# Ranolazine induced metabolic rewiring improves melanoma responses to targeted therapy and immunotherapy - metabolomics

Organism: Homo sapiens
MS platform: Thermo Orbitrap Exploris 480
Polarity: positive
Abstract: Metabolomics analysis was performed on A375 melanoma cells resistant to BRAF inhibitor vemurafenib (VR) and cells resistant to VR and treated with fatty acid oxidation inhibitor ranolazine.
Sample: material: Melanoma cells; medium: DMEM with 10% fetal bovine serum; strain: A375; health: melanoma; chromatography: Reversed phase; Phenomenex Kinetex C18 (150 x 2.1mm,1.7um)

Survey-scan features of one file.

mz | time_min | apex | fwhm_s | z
418.243 | 2.18 | 1.1e5 | 1 | -
108.023 | 2.18 | 6.2e4 | 2 | -
211.169 | 2.18 | 5.8e4 | 2 | -
421.261 | 2.18 | 5.5e4 | 7 | -
174.953 | 2.18 | 5.2e4 | 16 | -
141.959 | 2.19 | 6.8e5 | 48 | -
174.128 | 2.19 | 3.4e5 | 65 | -
494.073 | 2.19 | 3.1e5 | 1 | 1
313.530 | 2.19 | 2.7e5 | 1 | 2
302.305 | 2.19 | 2.0e5 | 3 | -
616.463 | 2.19 | 1.2e5 | 2 | -
432.257 | 2.19 | 1.2e5 | 9 | 1
258.279 | 2.19 | 1.2e5 | 5 | -
398.327 | 2.19 | 1.1e5 | 4 | -
531.106 | 2.19 | 1.1e5 | 1 | -
373.295 | 2.19 | 9.6e4 | 2 | -
411.740 | 2.19 | 9.4e4 | 17 | -
413.288 | 2.19 | 8.2e4 | 2 | -
122.521 | 2.19 | 8.0e4 | 1 | -
201.185 | 2.19 | 8.0e4 | 3 | -
848.222 | 2.19 | 7.7e4 | 1 | -
391.305 | 2.19 | 7.2e4 | 1 | -
304.300 | 2.19 | 4.5e5 | 5 | 1
99.014 | 2.19 | 1.9e5 | 3 | -
542.426 | 2.19 | 1.2e5 | 3 | -
822.601 | 2.19 | 1.2e5 | 2 | 1
454.374 | 2.19 | 9.5e4 | 4 | -
322.259 | 2.19 | 8.5e4 | 14 | -
578.273 | 2.19 | 8.4e4 | 6 | -
586.453 | 2.19 | 7.0e4 | 1 | -
112.519 | 2.19 | 6.7e4 | 4 | -
821.589 | 2.19 | 6.5e4 | 3 | -
311.222 | 2.19 | 6.4e4 | 5 | -
604.288 | 2.19 | 5.4e4 | 3 | -
183.174 | 2.19 | 5.2e4 | 4 | -
179.107 | 2.20 | 3.8e5 | 2 | -
368.301 | 2.20 | 1.5e5 | 2 | -
159.969 | 2.20 | 1.1e5 | 20 | -
81.046 | 2.20 | 5.8e4 | 5 | -
188.000 | 2.20 | 4.9e4 | 8 | -
584.322 | 2.20 | 3.2e5 | 2 | 1
498.400 | 2.20 | 8.9e4 | 5 | -
114.091 | 2.20 | 5.3e4 | 12 | -
410.348 | 2.20 | 8.4e4 | 4 | -
256.227 | 2.21 | 2.8e5 | 2 | 1
480.202 | 2.21 | 3.4e5 | 2 | 1
90.008 | 2.21 | 2.4e5 | 4 | -
329.269 | 2.21 | 2.2e5 | 2 | -
463.175 | 2.21 | 9.7e4 | 1 | -
212.201 | 2.21 | 7.1e4 | 2 | -
542.218 | 2.21 | 6.7e4 | 1 | -
528.272 | 2.21 | 5.7e4 | 2 | -
401.747 | 2.21 | 5.6e4 | 6 | -
347.279 | 2.21 | 5.2e4 | 2 | -
191.143 | 2.22 | 1.8e5 | 1 | -
369.261 | 2.22 | 4.9e4 | 2 | -
500.380 | 2.23 | 6.7e4 | 2 | -
367.332 | 2.23 | 6.5e4 | 1 | -
452.358 | 2.23 | 5.8e4 | 4 | -
496.384 | 2.23 | 5.6e4 | 3 | -
248.148 | 2.23 | 5.3e4 | 13 | -
544.406 | 2.23 | 5.1e4 | 2 | -
378.243 | 2.23 | 5.0e4 | 2 | -
371.327 | 2.23 | 1.2e5 | 3 | -
183.080 | 2.23 | 1.2e5 | 1 | -
235.133 | 2.23 | 8.2e4 | 2 | -
456.353 | 2.23 | 7.6e4 | 1 | -
131.035 | 2.23 | 6.9e4 | 8 | -
408.332 | 2.23 | 6.0e4 | 6 | -
443.756 | 2.23 | 5.4e4 | 2 | -
112.520 | 2.23 | 5.1e4 | 1 | -
773.023 | 2.23 | 5.1e4 | 3 | -
170.096 | 2.24 | 3.2e5 | 6 | 1
302.233 | 2.24 | 2.5e5 | 2 | 1
327.253 | 2.24 | 2.2e5 | 3 | 1
345.264 | 2.24 | 1.1e5 | 2 | -
285.206 | 2.24 | 1.0e5 | 2 | -
362.290 | 2.24 | 7.9e4 | 4 | -
324.274 | 2.24 | 6.5e4 | 1 | -
412.327 | 2.24 | 6.3e4 | 2 | -
99.055 | 2.25 | 1.1e6 | 2 | -
526.293 | 2.25 | 2.2e5 | 2 | 1
307.188 | 2.25 | 1.7e5 | 2 | -
227.201 | 2.25 | 1.5e5 | 2 | -
367.246 | 2.25 | 1.3e5 | 4 | -
96.056 | 2.25 | 1.2e5 | 4 | -
504.096 | 2.25 | 1.1e5 | 1 | -
307.248 | 2.25 | 6.4e4 | 2 | -
249.182 | 2.25 | 5.1e4 | 2 | -
128.118 | 2.25 | 1.2e6 | 1 | -
126.103 | 2.25 | 9.4e5 | 1 | -
111.092 | 2.25 | 8.0e5 | 1 | -
97.076 | 2.25 | 6.7e5 | 1 | -
112.087 | 2.25 | 5.8e5 | 2 | -
153.113 | 2.25 | 5.1e5 | 2 | -
101.071 | 2.25 | 4.4e5 | 5 | -
113.107 | 2.25 | 3.9e5 | 1 | -
122.071 | 2.25 | 3.4e5 | 2 | -
138.103 | 2.25 | 3.0e5 | 1 | -
99.092 | 2.25 | 2.9e5 | 2 | -
